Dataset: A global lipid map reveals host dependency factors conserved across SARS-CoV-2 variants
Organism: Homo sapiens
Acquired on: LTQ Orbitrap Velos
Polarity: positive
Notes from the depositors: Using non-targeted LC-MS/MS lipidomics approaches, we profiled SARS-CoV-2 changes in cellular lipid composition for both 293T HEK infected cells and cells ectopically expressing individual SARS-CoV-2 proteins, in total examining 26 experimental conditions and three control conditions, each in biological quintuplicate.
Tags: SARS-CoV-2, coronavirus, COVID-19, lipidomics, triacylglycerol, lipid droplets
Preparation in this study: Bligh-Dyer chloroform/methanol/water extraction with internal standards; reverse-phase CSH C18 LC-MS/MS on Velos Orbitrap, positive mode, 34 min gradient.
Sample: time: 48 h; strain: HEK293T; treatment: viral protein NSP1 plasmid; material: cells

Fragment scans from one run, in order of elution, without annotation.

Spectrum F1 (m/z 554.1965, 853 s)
537.473 (1.000)
373.225 (0.558)
536.234 (0.541)
372.314 (0.378)
447.168 (0.373)
341.371 (0.281)
446.092 (0.238)
429.958 (0.141)
472.212 (0.136)
356.259 (0.134)
495.967 (0.133)
371.221 (0.118)
519.468 (0.100)
467.676 (0.098)
385.686 (0.092)
282.106 (0.090)
439.351 (0.081)
518.558 (0.081)

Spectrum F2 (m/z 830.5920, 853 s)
645.518 (1.000)
255.205 (0.528)
571.559 (0.456)
772.573 (0.424)
811.816 (0.382)
771.725 (0.354)
570.855 (0.320)
812.761 (0.313)
743.555 (0.253)
830.585 (0.208)
749.230 (0.197)
631.635 (0.196)
570.012 (0.195)
689.644 (0.175)
184.115 (0.171)
505.279 (0.171)
770.853 (0.162)
748.560 (0.152)

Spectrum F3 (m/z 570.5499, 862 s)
272.295 (1.000)
225.151 (0.504)
254.228 (0.278)
496.689 (0.120)
135.024 (0.102)
121.009 (0.069)
553.528 (0.065)
149.150 (0.061)
123.104 (0.046)
172.153 (0.043)
153.163 (0.041)

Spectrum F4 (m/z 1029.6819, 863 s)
968.909 (1.000)
961.398 (0.747)
1011.780 (0.667)
652.286 (0.611)
730.581 (0.564)
888.591 (0.559)
921.632 (0.554)
549.390 (0.541)
947.466 (0.517)
976.992 (0.513)
673.140 (0.509)
969.716 (0.451)
853.626 (0.438)
913.117 (0.418)
747.346 (0.387)
644.130 (0.361)
899.516 (0.345)
948.448 (0.345)

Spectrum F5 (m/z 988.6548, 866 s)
635.074 (1.000)
691.005 (0.542)
469.154 (0.265)
581.380 (0.198)
747.365 (0.154)
525.289 (0.110)
746.670 (0.103)
633.477 (0.093)
689.584 (0.082)
745.628 (0.065)
563.268 (0.053)
803.293 (0.049)
675.441 (0.040)

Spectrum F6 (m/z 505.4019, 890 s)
488.479 (1.000)
487.528 (0.912)
496.761 (0.438)
345.301 (0.262)
347.352 (0.238)
417.508 (0.214)
446.349 (0.201)
445.244 (0.152)
403.373 (0.148)
329.410 (0.136)
254.168 (0.129)
379.435 (0.115)
412.396 (0.112)
495.685 (0.110)
472.353 (0.097)
405.426 (0.097)
349.298 (0.097)
249.170 (0.094)

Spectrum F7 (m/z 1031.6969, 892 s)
971.649 (1.000)
950.415 (0.337)
463.422 (0.261)
913.544 (0.255)
915.832 (0.208)
853.649 (0.184)
649.726 (0.183)
465.029 (0.167)
910.663 (0.163)
969.625 (0.163)
997.904 (0.159)
686.371 (0.155)
715.675 (0.146)
1012.912 (0.115)
663.267 (0.103)
891.538 (0.103)
889.560 (0.100)
660.275 (0.100)

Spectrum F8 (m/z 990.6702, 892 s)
637.287 (1.000)
693.082 (0.722)
636.388 (0.425)
471.215 (0.397)
583.400 (0.316)
749.304 (0.260)
527.285 (0.189)
748.321 (0.165)
691.874 (0.165)
563.271 (0.101)
731.495 (0.089)
639.459 (0.066)
634.926 (0.063)
805.457 (0.061)
619.346 (0.055)
675.488 (0.053)
747.187 (0.049)
695.614 (0.047)

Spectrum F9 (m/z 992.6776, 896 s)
638.214 (1.000)
639.238 (0.549)
694.321 (0.515)
695.240 (0.448)
637.138 (0.365)
693.210 (0.327)
751.305 (0.286)
472.249 (0.260)
585.427 (0.190)
750.398 (0.178)
636.162 (0.162)
584.395 (0.162)
528.396 (0.144)
471.221 (0.132)
473.248 (0.130)
529.352 (0.121)
749.395 (0.119)
583.496 (0.076)

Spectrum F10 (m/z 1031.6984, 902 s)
1014.101 (1.000)
999.847 (0.898)
946.621 (0.755)
949.679 (0.693)
903.529 (0.624)
423.347 (0.621)
904.454 (0.575)
971.530 (0.573)
985.703 (0.567)
676.849 (0.547)
879.751 (0.487)
809.726 (0.469)
531.311 (0.433)
491.358 (0.425)
671.378 (0.408)
969.558 (0.394)
895.718 (0.385)
661.678 (0.382)

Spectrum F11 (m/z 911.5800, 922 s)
651.657 (1.000)
649.683 (0.472)
893.452 (0.363)
826.632 (0.326)
650.586 (0.229)
793.628 (0.187)
283.995 (0.182)
853.645 (0.171)
283.031 (0.163)
625.737 (0.155)
669.668 (0.149)
665.434 (0.146)
581.219 (0.144)
851.767 (0.128)
900.384 (0.128)
851.008 (0.107)
459.436 (0.098)
791.591 (0.097)

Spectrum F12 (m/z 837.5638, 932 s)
652.659 (1.000)
651.546 (0.120)
650.607 (0.083)
778.986 (0.066)
710.091 (0.065)
750.728 (0.059)
581.482 (0.056)
615.881 (0.052)
564.549 (0.050)
819.856 (0.049)
777.209 (0.047)
763.477 (0.046)
818.824 (0.045)

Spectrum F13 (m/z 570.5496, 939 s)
272.294 (1.000)
225.140 (0.448)
254.283 (0.203)
496.584 (0.135)
328.346 (0.116)
135.067 (0.101)
149.109 (0.069)
123.053 (0.048)
121.115 (0.047)
207.133 (0.042)

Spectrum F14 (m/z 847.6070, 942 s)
509.300 (1.000)
604.671 (0.807)
662.802 (0.743)
459.355 (0.720)
517.328 (0.454)
789.756 (0.429)
789.026 (0.427)
746.626 (0.381)
507.290 (0.373)
735.654 (0.365)
829.695 (0.346)
565.417 (0.311)
411.450 (0.289)
283.100 (0.287)
457.378 (0.263)
787.111 (0.260)
506.453 (0.260)
787.918 (0.258)

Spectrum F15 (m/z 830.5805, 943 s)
743.593 (1.000)
570.604 (0.520)
812.292 (0.253)
645.598 (0.213)
571.675 (0.179)
748.761 (0.170)
771.778 (0.161)
184.065 (0.144)
524.574 (0.142)
623.551 (0.140)
729.551 (0.131)
745.557 (0.127)
813.487 (0.114)
744.729 (0.108)
742.789 (0.107)
541.332 (0.098)
787.676 (0.098)
753.604 (0.097)

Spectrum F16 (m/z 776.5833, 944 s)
522.391 (1.000)
504.431 (0.464)
184.057 (0.348)
717.558 (0.176)
758.642 (0.077)

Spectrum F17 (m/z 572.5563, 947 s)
273.262 (1.000)
272.236 (0.789)
226.206 (0.504)
225.188 (0.478)
274.275 (0.301)
254.299 (0.203)
255.313 (0.198)
497.527 (0.160)
498.547 (0.155)
135.061 (0.130)
329.366 (0.127)
136.108 (0.105)
137.084 (0.101)
121.148 (0.098)
149.103 (0.095)
328.336 (0.090)
227.192 (0.090)
208.267 (0.076)

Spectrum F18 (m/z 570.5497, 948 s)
272.296 (1.000)
225.163 (0.498)
328.323 (0.129)
135.000 (0.110)
149.173 (0.075)
137.079 (0.066)
123.072 (0.062)
570.557 (0.041)
121.104 (0.040)

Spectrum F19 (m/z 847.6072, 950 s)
789.533 (1.000)
788.379 (0.314)
221.945 (0.196)
746.577 (0.112)
662.686 (0.108)
459.378 (0.100)
745.891 (0.074)
509.164 (0.071)
283.030 (0.068)
506.298 (0.064)
608.498 (0.056)
829.732 (0.054)
586.341 (0.054)
186.168 (0.050)
411.287 (0.049)
828.468 (0.048)
648.478 (0.043)

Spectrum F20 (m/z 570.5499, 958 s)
272.258 (1.000)
225.186 (0.470)
254.184 (0.239)
328.312 (0.127)
496.512 (0.114)
135.026 (0.089)
149.147 (0.075)
121.062 (0.075)
207.161 (0.049)
553.396 (0.048)
151.160 (0.046)
123.093 (0.043)

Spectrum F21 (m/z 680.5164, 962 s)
184.074 (1.000)
185.078 (0.283)
186.079 (0.127)

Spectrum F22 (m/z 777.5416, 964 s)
207.999 (1.000)
570.550 (0.260)
120.967 (0.117)
592.533 (0.104)
184.074 (0.057)

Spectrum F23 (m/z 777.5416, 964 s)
207.917 (1.000)
690.525 (0.831)
570.540 (0.733)
592.561 (0.325)
679.598 (0.251)
717.567 (0.128)
718.450 (0.115)
184.066 (0.052)
610.718 (0.044)

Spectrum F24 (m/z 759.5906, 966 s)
701.579 (1.000)
618.639 (0.143)
700.584 (0.118)
574.716 (0.112)
399.401 (0.088)
716.618 (0.078)
697.715 (0.061)
572.698 (0.055)
709.677 (0.048)
699.590 (0.046)
447.433 (0.040)

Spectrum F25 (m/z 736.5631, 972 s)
595.519 (1.000)
718.571 (0.686)
184.073 (0.508)
678.556 (0.290)
719.567 (0.247)
677.546 (0.084)
551.672 (0.066)
701.791 (0.059)
425.149 (0.046)
549.841 (0.046)

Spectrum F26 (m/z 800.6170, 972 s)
617.457 (1.000)
146.983 (0.522)
595.474 (0.260)
713.495 (0.247)
712.491 (0.192)
184.074 (0.190)
741.451 (0.162)
460.256 (0.089)
461.255 (0.074)
513.239 (0.059)
459.250 (0.054)
470.268 (0.043)

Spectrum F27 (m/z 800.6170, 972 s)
741.486 (1.000)
712.525 (0.195)
617.444 (0.172)
740.853 (0.155)
713.529 (0.118)
461.243 (0.092)
460.244 (0.091)
459.262 (0.053)

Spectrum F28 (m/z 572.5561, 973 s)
273.291 (1.000)
272.276 (0.858)
225.180 (0.483)
226.171 (0.450)
255.253 (0.204)
254.244 (0.202)
497.554 (0.166)
274.270 (0.159)
329.331 (0.140)
135.033 (0.124)
328.355 (0.098)
123.127 (0.086)
498.542 (0.073)
149.131 (0.073)
227.194 (0.069)
136.081 (0.069)
137.086 (0.068)
150.101 (0.057)

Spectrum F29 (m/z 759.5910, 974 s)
741.681 (1.000)
618.660 (0.938)
570.653 (0.563)
700.740 (0.527)
268.270 (0.377)
572.605 (0.303)
716.570 (0.243)
701.693 (0.235)
714.847 (0.233)
430.188 (0.226)
282.081 (0.224)
503.301 (0.217)
665.404 (0.214)
429.303 (0.178)
433.357 (0.163)
715.495 (0.144)
574.610 (0.140)
652.507 (0.124)

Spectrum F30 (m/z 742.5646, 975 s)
183.998 (1.000)
618.565 (0.335)
683.385 (0.290)
570.527 (0.065)
601.618 (0.056)
606.730 (0.049)
724.663 (0.049)
687.194 (0.043)
723.794 (0.043)

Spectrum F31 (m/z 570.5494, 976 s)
272.319 (1.000)
225.182 (0.427)
254.301 (0.191)
328.363 (0.121)
135.069 (0.113)
496.608 (0.102)
149.194 (0.059)
153.126 (0.054)
137.052 (0.048)
123.138 (0.048)
121.071 (0.045)

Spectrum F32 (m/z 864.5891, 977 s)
804.672 (1.000)
607.569 (0.956)
258.072 (0.720)
719.593 (0.375)
803.921 (0.272)
846.671 (0.249)
763.583 (0.241)
705.491 (0.203)
324.284 (0.199)
782.250 (0.197)
606.744 (0.165)
832.488 (0.142)
570.537 (0.134)
730.674 (0.131)
281.297 (0.126)
777.700 (0.116)
710.734 (0.110)
435.466 (0.105)

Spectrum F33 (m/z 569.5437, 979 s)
271.295 (1.000)
225.184 (0.504)
253.215 (0.152)
327.400 (0.132)
135.138 (0.109)
121.128 (0.080)
551.477 (0.059)
123.094 (0.046)
149.151 (0.045)

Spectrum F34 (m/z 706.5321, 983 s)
184.074 (1.000)
185.078 (0.272)
186.079 (0.120)

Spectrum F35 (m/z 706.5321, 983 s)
184.026 (1.000)
185.060 (0.272)
186.053 (0.130)

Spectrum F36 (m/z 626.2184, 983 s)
355.071 (1.000)
223.065 (0.438)
299.063 (0.333)
285.010 (0.281)
359.029 (0.251)
281.051 (0.133)
341.309 (0.112)
95.086 (0.088)
91.057 (0.086)
341.019 (0.081)
297.084 (0.077)
429.089 (0.072)
225.043 (0.065)
452.499 (0.061)
371.102 (0.048)
594.414 (0.046)
93.070 (0.045)
524.851 (0.043)

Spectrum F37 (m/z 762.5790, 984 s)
184.074 (1.000)
550.333 (0.137)
189.195 (0.077)
475.297 (0.073)
620.069 (0.062)
531.294 (0.061)
559.285 (0.060)
275.770 (0.059)
195.006 (0.059)
484.012 (0.056)
506.288 (0.056)
225.901 (0.055)
249.257 (0.052)
175.219 (0.051)
359.383 (0.050)
529.333 (0.049)
204.777 (0.049)
109.051 (0.045)

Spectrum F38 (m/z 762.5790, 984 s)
621.619 (1.000)
704.560 (0.781)
577.522 (0.508)
184.078 (0.446)
550.370 (0.213)
744.661 (0.202)
450.319 (0.175)
563.596 (0.153)
476.419 (0.145)
522.383 (0.114)
719.622 (0.093)
576.514 (0.079)
491.355 (0.076)
549.749 (0.069)
703.463 (0.059)
551.269 (0.057)
452.407 (0.053)
681.526 (0.053)

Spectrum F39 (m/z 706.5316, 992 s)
184.074 (1.000)
185.078 (0.277)
186.079 (0.122)

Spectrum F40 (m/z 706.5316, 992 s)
184.024 (1.000)
185.044 (0.353)
186.033 (0.153)

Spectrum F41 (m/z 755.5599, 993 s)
184.074 (1.000)
570.551 (0.299)
185.078 (0.147)
222.015 (0.143)

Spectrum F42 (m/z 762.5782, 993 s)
621.514 (1.000)
184.068 (0.138)
577.577 (0.107)
703.660 (0.071)
704.776 (0.060)
701.613 (0.042)
732.299 (0.041)

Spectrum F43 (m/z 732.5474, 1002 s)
184.042 (1.000)
185.060 (0.293)
186.054 (0.120)

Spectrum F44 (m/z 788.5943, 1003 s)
730.641 (1.000)
603.567 (0.737)
647.587 (0.334)
184.030 (0.291)
729.502 (0.278)
770.667 (0.244)
728.636 (0.191)
771.665 (0.153)
476.315 (0.105)
602.681 (0.097)
752.842 (0.069)
577.381 (0.053)
769.847 (0.053)
460.173 (0.051)
727.558 (0.041)

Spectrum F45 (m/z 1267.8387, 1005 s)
1041.290 (1.000)
1097.747 (0.490)
1041.917 (0.274)
1249.887 (0.251)
985.494 (0.193)
932.735 (0.158)
727.689 (0.134)
752.507 (0.130)
1095.519 (0.116)
977.448 (0.111)
637.440 (0.107)
1222.801 (0.085)
875.518 (0.079)
905.357 (0.059)
1209.989 (0.058)
882.670 (0.057)
1165.946 (0.056)
1210.697 (0.054)

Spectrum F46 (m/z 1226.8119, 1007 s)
1153.783 (1.000)
1097.719 (0.756)
1153.057 (0.444)
1041.626 (0.393)
1096.988 (0.254)
1040.614 (0.077)
985.502 (0.071)
931.634 (0.069)
1151.749 (0.047)
1095.870 (0.044)
875.659 (0.043)

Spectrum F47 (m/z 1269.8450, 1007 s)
1042.695 (1.000)
932.826 (0.453)
1041.768 (0.336)
1097.700 (0.276)
985.933 (0.274)
986.814 (0.263)
1099.741 (0.230)
856.140 (0.202)
1098.798 (0.199)
733.484 (0.194)
1210.785 (0.179)
1153.400 (0.170)
897.631 (0.143)
528.258 (0.130)
600.108 (0.129)
875.440 (0.117)
1096.913 (0.108)
929.392 (0.095)

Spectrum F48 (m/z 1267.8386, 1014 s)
1041.723 (1.000)
1182.681 (0.775)
933.269 (0.694)
984.528 (0.566)
1097.846 (0.476)
1153.566 (0.463)
927.558 (0.356)
545.111 (0.295)
1222.220 (0.255)
1231.846 (0.170)
1036.591 (0.163)
1209.890 (0.150)
1082.116 (0.143)
1012.630 (0.092)
521.470 (0.082)
1249.792 (0.053)

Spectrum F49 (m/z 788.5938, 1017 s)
184.074 (1.000)
567.999 (0.063)
224.970 (0.062)
434.672 (0.056)
275.935 (0.056)
409.217 (0.055)
629.631 (0.054)
261.181 (0.052)
323.948 (0.052)
356.705 (0.052)
289.832 (0.051)
258.275 (0.049)
400.955 (0.049)
671.441 (0.047)

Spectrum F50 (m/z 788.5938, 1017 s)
730.591 (1.000)
603.582 (0.467)
184.055 (0.254)
647.605 (0.167)
770.753 (0.135)
729.728 (0.095)
706.609 (0.086)
601.577 (0.072)
602.525 (0.065)
589.727 (0.063)
434.707 (0.060)
769.633 (0.057)
728.565 (0.046)
521.389 (0.044)
455.409 (0.041)
441.439 (0.041)

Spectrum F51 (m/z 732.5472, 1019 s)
184.027 (1.000)
185.001 (0.294)
186.029 (0.103)

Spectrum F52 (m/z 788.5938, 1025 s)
184.074 (1.000)
603.535 (0.132)
378.884 (0.059)
250.935 (0.056)
624.483 (0.054)
474.999 (0.041)

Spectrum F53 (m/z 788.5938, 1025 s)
603.593 (1.000)
730.606 (0.899)
647.589 (0.687)
184.137 (0.155)
770.610 (0.120)
729.255 (0.102)
771.765 (0.074)
648.369 (0.045)
577.708 (0.041)

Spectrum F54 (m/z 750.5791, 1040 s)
183.996 (1.000)
609.552 (0.578)
692.534 (0.364)
691.467 (0.281)
577.583 (0.232)
437.391 (0.221)
392.377 (0.184)
565.624 (0.163)
732.526 (0.159)
707.473 (0.123)
713.066 (0.118)
551.748 (0.089)
429.305 (0.083)
564.712 (0.076)
496.376 (0.065)
443.297 (0.064)
524.283 (0.054)
479.433 (0.049)

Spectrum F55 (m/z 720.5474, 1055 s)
184.074 (1.000)
185.078 (0.263)
186.079 (0.121)
720.545 (0.117)

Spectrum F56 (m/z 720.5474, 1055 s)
184.019 (1.000)
185.023 (0.270)
186.028 (0.103)

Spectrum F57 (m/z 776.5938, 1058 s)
603.577 (1.000)
591.596 (0.926)
577.618 (0.767)
184.046 (0.511)
718.728 (0.369)
733.558 (0.364)
463.372 (0.245)
437.275 (0.242)
455.327 (0.198)
429.377 (0.171)
635.623 (0.144)
717.702 (0.134)
495.474 (0.089)
550.520 (0.083)
201.019 (0.079)
521.233 (0.070)
701.652 (0.067)
716.994 (0.067)

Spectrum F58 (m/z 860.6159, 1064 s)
207.999 (1.000)
653.553 (0.189)
675.536 (0.180)
120.967 (0.176)
283.020 (0.063)
674.519 (0.048)
264.270 (0.046)
110.022 (0.042)
595.472 (0.042)

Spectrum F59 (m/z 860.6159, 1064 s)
675.596 (1.000)
773.558 (0.631)
778.614 (0.485)
653.616 (0.380)
207.935 (0.348)
674.596 (0.328)
801.619 (0.248)
772.560 (0.245)
603.525 (0.228)
762.594 (0.145)
777.527 (0.119)
536.509 (0.099)
258.016 (0.099)
518.553 (0.098)
652.761 (0.083)
283.034 (0.081)
800.809 (0.069)
802.686 (0.057)

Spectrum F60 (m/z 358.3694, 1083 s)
341.361 (1.000)
284.345 (0.546)
350.008 (0.528)
283.269 (0.398)
263.222 (0.343)
107.105 (0.291)
282.325 (0.236)
317.092 (0.156)
225.122 (0.107)
269.091 (0.082)
270.025 (0.081)
288.104 (0.051)
163.194 (0.045)
